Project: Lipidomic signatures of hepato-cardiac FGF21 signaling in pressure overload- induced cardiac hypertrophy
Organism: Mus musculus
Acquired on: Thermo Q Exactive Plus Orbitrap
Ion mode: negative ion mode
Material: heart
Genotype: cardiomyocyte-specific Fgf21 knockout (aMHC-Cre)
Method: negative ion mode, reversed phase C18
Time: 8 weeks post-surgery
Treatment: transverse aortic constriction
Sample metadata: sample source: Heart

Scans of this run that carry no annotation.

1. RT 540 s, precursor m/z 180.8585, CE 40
mz: 66.997, int: 10 / mz: 68.994, int: 23 / mz: 69.033, int: 12 / mz: 70.096, int: 9 / mz: 79.956, int: 19 / mz: 82.986, int: 10 / mz: 83.086, int: 9 / mz: 92.993, int: 23 / mz: 94.993, int: 11 / mz: 104.995, int: 12 / mz: 110.036, int: 15 / mz: 116.995, int: 11 / mz: 132.990, int: 23 / mz: 136.982, int: 31 / mz: 139.075, int: 12 / mz: 140.995, int: 16 / mz: 160.984, int: 14 / mz: 161.001, int: 27 / mz: 163.887, int: 63 / mz: 164.895, int: 34 / mz: 180.858, int: 999

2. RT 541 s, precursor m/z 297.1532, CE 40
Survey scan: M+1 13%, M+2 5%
mz: 54.896, int: 12 / mz: 62.963, int: 34 / mz: 79.955, int: 16 / mz: 128.995, int: 14 / mz: 183.011, int: 445 / mz: 184.019, int: 33 / mz: 197.027, int: 51 / mz: 212.051, int: 13 / mz: 216.009, int: 32 / mz: 216.991, int: 15 / mz: 228.990, int: 20 / mz: 248.997, int: 16 / mz: 256.985, int: 37 / mz: 263.823, int: 16 / mz: 276.989, int: 17 / mz: 297.153, int: 999

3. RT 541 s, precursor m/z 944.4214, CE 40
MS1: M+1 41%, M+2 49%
mz: 78.957, int: 613 / mz: 115.919, int: 534 / mz: 146.898, int: 80 / mz: 158.975, int: 123 / mz: 161.893, int: 101 / mz: 162.892, int: 403 / mz: 238.017, int: 73 / mz: 242.860, int: 430 / mz: 267.892, int: 78 / mz: 347.411, int: 73 / mz: 354.995, int: 72 / mz: 608.188, int: 211 / mz: 694.241, int: 74 / mz: 912.430, int: 999

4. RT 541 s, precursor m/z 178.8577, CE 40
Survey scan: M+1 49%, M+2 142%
mz: 80.076, int: 12 / mz: 92.994, int: 48 / mz: 111.003, int: 20 / mz: 112.990, int: 13 / mz: 130.992, int: 22 / mz: 134.987, int: 14 / mz: 138.999, int: 13 / mz: 158.988, int: 13 / mz: 159.006, int: 14 / mz: 161.885, int: 160 / mz: 162.893, int: 70 / mz: 178.858, int: 999

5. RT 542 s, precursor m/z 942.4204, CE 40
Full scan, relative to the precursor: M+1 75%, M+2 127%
mz: 78.957, int: 521 / mz: 108.991, int: 44 / mz: 159.893, int: 103 / mz: 160.892, int: 237 / mz: 239.860, int: 240 / mz: 240.860, int: 329 / mz: 283.264, int: 97 / mz: 556.883, int: 48 / mz: 606.191, int: 116 / mz: 910.432, int: 999

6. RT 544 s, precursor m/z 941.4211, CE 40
mz: 78.957, int: 490 / mz: 93.955, int: 49 / mz: 98.020, int: 56 / mz: 122.000, int: 73 / mz: 158.891, int: 70 / mz: 159.893, int: 318 / mz: 168.892, int: 56 / mz: 215.921, int: 60 / mz: 238.859, int: 102 / mz: 239.861, int: 457 / mz: 283.262, int: 82 / mz: 319.253, int: 59 / mz: 356.905, int: 62 / mz: 426.159, int: 67 / mz: 446.129, int: 73 / mz: 605.193, int: 92 / mz: 909.431, int: 999

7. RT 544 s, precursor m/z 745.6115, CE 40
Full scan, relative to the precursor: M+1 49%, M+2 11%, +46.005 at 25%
mz: 176.864, int: 808 / mz: 196.245, int: 989 / mz: 217.098, int: 999 / mz: 253.234, int: 934 / mz: 268.042, int: 874 / mz: 289.020, int: 821 / mz: 323.123, int: 941 / mz: 388.092, int: 884

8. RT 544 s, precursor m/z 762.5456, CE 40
mz: 61.987, int: 872 / mz: 78.957, int: 268 / mz: 97.046, int: 53 / mz: 234.744, int: 54 / mz: 255.233, int: 999 / mz: 329.250, int: 584 / mz: 375.664, int: 61 / mz: 450.302, int: 69 / mz: 702.548, int: 378 / mz: 762.548, int: 163

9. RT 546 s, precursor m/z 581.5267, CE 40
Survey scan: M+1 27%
mz: 112.914, int: 999 / mz: 316.371, int: 893 / mz: 368.630, int: 952 / mz: 415.614, int: 920

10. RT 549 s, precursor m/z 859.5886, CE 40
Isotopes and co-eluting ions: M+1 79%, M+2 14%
mz: 115.919, int: 999 / mz: 158.974, int: 180 / mz: 221.138, int: 20 / mz: 224.795, int: 21 / mz: 291.289, int: 24 / mz: 412.106, int: 27 / mz: 623.018, int: 27

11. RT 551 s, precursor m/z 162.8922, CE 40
mz: 68.994, int: 9 / mz: 91.018, int: 16 / mz: 92.994, int: 102 / mz: 116.919, int: 41 / mz: 118.923, int: 9 / mz: 118.991, int: 20 / mz: 119.049, int: 18 / mz: 135.045, int: 11 / mz: 142.992, int: 50 / mz: 145.890, int: 67 / mz: 162.893, int: 999

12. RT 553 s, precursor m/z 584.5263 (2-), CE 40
mz: 82.418, int: 133 / mz: 89.454, int: 151 / mz: 91.067, int: 125 / mz: 159.718, int: 134 / mz: 197.290, int: 135 / mz: 280.265, int: 317 / mz: 538.521, int: 999 / mz: 555.541, int: 142 / mz: 633.095, int: 157 / mz: 860.103, int: 168 / mz: 1019.230, int: 174 / mz: 1163.460, int: 173

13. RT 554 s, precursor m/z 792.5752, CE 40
mz: 59.012, int: 22 / mz: 78.958, int: 209 / mz: 140.011, int: 72 / mz: 196.038, int: 34 / mz: 255.233, int: 98 / mz: 269.250, int: 45 / mz: 283.264, int: 586 / mz: 285.259, int: 47 / mz: 303.234, int: 29 / mz: 309.280, int: 25 / mz: 329.249, int: 999 / mz: 480.310, int: 85 / mz: 732.561, int: 41

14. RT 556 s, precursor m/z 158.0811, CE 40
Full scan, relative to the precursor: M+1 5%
mz: 58.028, int: 263 / mz: 98.060, int: 56 / mz: 99.924, int: 26 / mz: 100.932, int: 24 / mz: 113.925, int: 20 / mz: 114.091, int: 79 / mz: 115.919, int: 999 / mz: 116.070, int: 305 / mz: 116.927, int: 49 / mz: 140.071, int: 81 / mz: 141.890, int: 40 / mz: 158.081, int: 113

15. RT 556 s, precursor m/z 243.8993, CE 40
mz: 61.987, int: 999 / mz: 69.995, int: 23 / mz: 99.924, int: 147 / mz: 100.924, int: 78 / mz: 115.919, int: 215 / mz: 116.927, int: 28 / mz: 151.913, int: 22 / mz: 158.892, int: 62 / mz: 158.975, int: 40 / mz: 159.893, int: 901 / mz: 161.893, int: 27 / mz: 197.906, int: 195 / mz: 199.851, int: 25 / mz: 200.851, int: 206 / mz: 243.899, int: 162

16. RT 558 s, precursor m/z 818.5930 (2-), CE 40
mz: 168.042, int: 34 / mz: 224.069, int: 24 / mz: 255.233, int: 257 / mz: 269.249, int: 184 / mz: 281.248, int: 555 / mz: 295.264, int: 530 / mz: 309.279, int: 80 / mz: 329.249, int: 81 / mz: 480.309, int: 26 / mz: 758.572, int: 999 / mz: 804.703, int: 21 / mz: 1191.341, int: 21 / mz: 1264.090, int: 23

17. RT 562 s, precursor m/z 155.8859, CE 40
mz: 50.040, int: 9 / mz: 58.028, int: 55 / mz: 72.877, int: 10 / mz: 84.044, int: 66 / mz: 87.976, int: 10 / mz: 96.006, int: 9 / mz: 112.944, int: 10 / mz: 139.891, int: 87 / mz: 150.873, int: 11 / mz: 155.886, int: 999

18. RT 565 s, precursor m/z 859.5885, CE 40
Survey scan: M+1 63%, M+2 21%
mz: 115.919, int: 999 / mz: 116.927, int: 32 / mz: 158.975, int: 202

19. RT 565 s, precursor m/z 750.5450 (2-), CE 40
mz: 115.920, int: 47 / mz: 140.010, int: 30 / mz: 179.538, int: 34 / mz: 189.129, int: 28 / mz: 196.038, int: 30 / mz: 209.371, int: 32 / mz: 228.933, int: 30 / mz: 239.238, int: 30 / mz: 331.265, int: 999 / mz: 418.276, int: 44 / mz: 436.283, int: 109 / mz: 487.004, int: 41 / mz: 750.547, int: 607 / mz: 1442.243, int: 37 / mz: 1464.835, int: 33

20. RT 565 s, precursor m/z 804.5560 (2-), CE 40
mz: 140.009, int: 64 / mz: 170.266, int: 54 / mz: 255.233, int: 404 / mz: 281.249, int: 999 / mz: 283.242, int: 57 / mz: 284.371, int: 58 / mz: 297.279, int: 424 / mz: 327.233, int: 454 / mz: 354.126, int: 60 / mz: 366.847, int: 59 / mz: 413.622, int: 65 / mz: 744.557, int: 989 / mz: 804.561, int: 615

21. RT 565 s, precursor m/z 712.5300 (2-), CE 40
mz: 123.412, int: 25 / mz: 279.233, int: 999 / mz: 279.264, int: 51 / mz: 395.289, int: 28 / mz: 450.296, int: 45 / mz: 455.780, int: 26 / mz: 712.531, int: 363 / mz: 843.841, int: 29

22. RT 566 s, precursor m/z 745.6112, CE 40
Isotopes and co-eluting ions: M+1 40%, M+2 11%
mz: 78.958, int: 269 / mz: 94.881, int: 103 / mz: 100.966, int: 98 / mz: 161.054, int: 112 / mz: 201.817, int: 106 / mz: 279.234, int: 695 / mz: 280.236, int: 999 / mz: 281.239, int: 646 / mz: 283.266, int: 311 / mz: 284.268, int: 279 / mz: 285.270, int: 317 / mz: 301.963, int: 121 / mz: 474.069, int: 113 / mz: 649.376, int: 128 / mz: 660.305, int: 126

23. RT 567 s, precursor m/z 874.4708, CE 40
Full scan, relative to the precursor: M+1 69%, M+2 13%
mz: 61.987, int: 46 / mz: 78.958, int: 999 / mz: 99.924, int: 299 / mz: 114.948, int: 87 / mz: 115.919, int: 140 / mz: 116.927, int: 54 / mz: 132.158, int: 43 / mz: 141.959, int: 83 / mz: 145.141, int: 42 / mz: 178.884, int: 66 / mz: 179.891, int: 366 / mz: 180.899, int: 163 / mz: 196.894, int: 351 / mz: 219.925, int: 48 / mz: 267.270, int: 172 / mz: 310.899, int: 45 / mz: 327.234, int: 58 / mz: 403.259, int: 53 / mz: 530.232, int: 251 / mz: 814.422, int: 122 / mz: 856.457, int: 105 / mz: 870.435, int: 54 / mz: 874.466, int: 252

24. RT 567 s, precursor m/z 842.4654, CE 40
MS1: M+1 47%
mz: 73.956, int: 58 / mz: 78.958, int: 999 / mz: 99.925, int: 305 / mz: 114.948, int: 100 / mz: 115.919, int: 216 / mz: 141.959, int: 176 / mz: 152.995, int: 160 / mz: 172.799, int: 77 / mz: 179.891, int: 260 / mz: 196.895, int: 404 / mz: 226.179, int: 65 / mz: 276.861, int: 67 / mz: 279.233, int: 259 / mz: 283.264, int: 444 / mz: 304.742, int: 65 / mz: 327.233, int: 129 / mz: 337.024, int: 76 / mz: 369.905, int: 66 / mz: 545.056, int: 66 / mz: 774.557, int: 86 / mz: 782.423, int: 356 / mz: 782.630, int: 133 / mz: 824.450, int: 115 / mz: 842.466, int: 808

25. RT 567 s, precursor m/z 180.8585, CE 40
mz: 68.994, int: 22 / mz: 79.956, int: 25 / mz: 92.993, int: 26 / mz: 94.992, int: 13 / mz: 104.994, int: 9 / mz: 115.029, int: 7 / mz: 121.065, int: 8 / mz: 130.992, int: 13 / mz: 132.989, int: 22 / mz: 136.983, int: 30 / mz: 139.075, int: 10 / mz: 160.985, int: 14 / mz: 161.001, int: 21 / mz: 163.013, int: 8 / mz: 163.887, int: 61 / mz: 164.895, int: 32 / mz: 180.858, int: 999

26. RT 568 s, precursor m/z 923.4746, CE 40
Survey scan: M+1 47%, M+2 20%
mz: 78.958, int: 999 / mz: 139.907, int: 107 / mz: 155.902, int: 102 / mz: 163.971, int: 63 / mz: 464.311, int: 125 / mz: 465.319, int: 106 / mz: 519.215, int: 89 / mz: 521.237, int: 150 / mz: 523.247, int: 187 / mz: 539.245, int: 311 / mz: 567.236, int: 495 / mz: 630.726, int: 77 / mz: 831.460, int: 96

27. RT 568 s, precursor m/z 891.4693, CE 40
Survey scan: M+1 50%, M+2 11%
mz: 78.958, int: 999 / mz: 88.009, int: 104 / mz: 106.984, int: 89 / mz: 123.942, int: 95 / mz: 177.802, int: 78 / mz: 196.038, int: 185 / mz: 196.894, int: 217 / mz: 219.025, int: 92 / mz: 385.281, int: 91 / mz: 468.212, int: 99 / mz: 530.236, int: 132 / mz: 531.238, int: 134 / mz: 539.243, int: 154 / mz: 583.234, int: 323

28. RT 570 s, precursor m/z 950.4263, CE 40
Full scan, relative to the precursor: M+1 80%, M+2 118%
mz: 78.958, int: 645 / mz: 143.889, int: 41 / mz: 144.897, int: 67 / mz: 159.893, int: 112 / mz: 160.892, int: 232 / mz: 169.892, int: 39 / mz: 239.860, int: 219 / mz: 240.859, int: 409 / mz: 255.846, int: 75 / mz: 267.271, int: 76 / mz: 401.655, int: 44 / mz: 471.115, int: 46 / mz: 590.196, int: 134 / mz: 805.590, int: 52 / mz: 918.438, int: 999

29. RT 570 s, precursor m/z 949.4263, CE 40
mz: 78.957, int: 506 / mz: 158.892, int: 47 / mz: 159.893, int: 281 / mz: 174.879, int: 51 / mz: 203.842, int: 39 / mz: 222.858, int: 83 / mz: 238.861, int: 160 / mz: 239.860, int: 450 / mz: 254.849, int: 88 / mz: 264.893, int: 59 / mz: 589.194, int: 175 / mz: 814.534, int: 48 / mz: 917.268, int: 60 / mz: 917.439, int: 999

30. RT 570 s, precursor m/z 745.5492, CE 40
mz: 78.958, int: 305 / mz: 137.912, int: 107 / mz: 277.951, int: 110 / mz: 279.233, int: 645 / mz: 280.235, int: 999 / mz: 281.240, int: 693 / mz: 282.243, int: 272 / mz: 283.265, int: 237 / mz: 284.268, int: 410 / mz: 285.270, int: 190 / mz: 293.280, int: 128 / mz: 481.167, int: 110 / mz: 699.604, int: 263 / mz: 724.743, int: 124 / mz: 745.550, int: 271
